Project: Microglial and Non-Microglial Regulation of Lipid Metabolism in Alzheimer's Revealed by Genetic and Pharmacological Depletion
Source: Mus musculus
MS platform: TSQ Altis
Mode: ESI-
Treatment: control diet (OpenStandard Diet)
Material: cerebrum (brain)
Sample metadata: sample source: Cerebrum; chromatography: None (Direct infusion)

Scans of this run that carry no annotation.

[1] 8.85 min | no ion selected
MZ: 550.468 551.569 552.333 555.583 564.628 565.500 621.833 624.667 647.833
rel_int: 56 16 3 3 100 4 10 3 3

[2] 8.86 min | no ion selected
MZ: 550.502 551.436 564.441 565.499 619.583 637.833 646.433 648.500 699.583
rel_int: 71 38 100 31 2 16 3 2 9

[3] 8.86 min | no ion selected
MZ: 537.503 550.369 551.548 564.489 565.494 575.668 607.482 619.335 646.678 670.503
rel_int: 6 100 29 93 66 14 6 9 31 17

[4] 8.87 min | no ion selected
MZ: 545.334 550.399 551.644 564.509 565.294 605.334 646.583 648.628 659.417 673.584
rel_int: 26 100 26 89 89 23 35 33 11 8

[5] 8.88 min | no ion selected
MZ: 550.455 551.523 564.399 565.723 581.587
rel_int: 77 44 100 21 4

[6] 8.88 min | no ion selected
MZ: 550.496 551.541 564.434 565.728 611.250 620.917 635.500 646.609 647.833 660.583
rel_int: 100 15 88 13 2 4 4 17 11 3

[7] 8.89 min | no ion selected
MZ: 550.548 551.346 564.538 565.427 566.500 578.169 592.667 646.615 647.667 648.917
rel_int: 100 37 52 68 17 5 3 28 5 2

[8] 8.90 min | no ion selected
MZ: 550.453 551.454 555.090 564.489 565.568 589.167 591.252 593.500 638.333 647.583
rel_int: 77 4 2 100 59 9 3 3 5 4

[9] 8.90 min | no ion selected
MZ: 536.417 550.490 564.609 565.462 578.500 606.500 646.614 649.667 666.835 674.667
rel_int: 5 32 100 38 4 10 11 5 29 7

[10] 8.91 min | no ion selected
MZ: 550.441 564.518 565.555 592.565 606.836 626.500 633.500 646.669 647.633 694.167
rel_int: 100 63 27 7 6 19 13 8 5 9

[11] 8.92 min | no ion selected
MZ: 536.583 550.578 551.530 564.486 565.469 634.583 636.419 644.417 646.493 647.833
rel_int: 26 66 42 100 27 5 4 5 11 5

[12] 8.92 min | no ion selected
MZ: 550.504 551.737 552.750 561.252 564.444 565.572 583.500 600.833 619.251 661.333
rel_int: 66 9 23 11 100 9 11 5 15 2
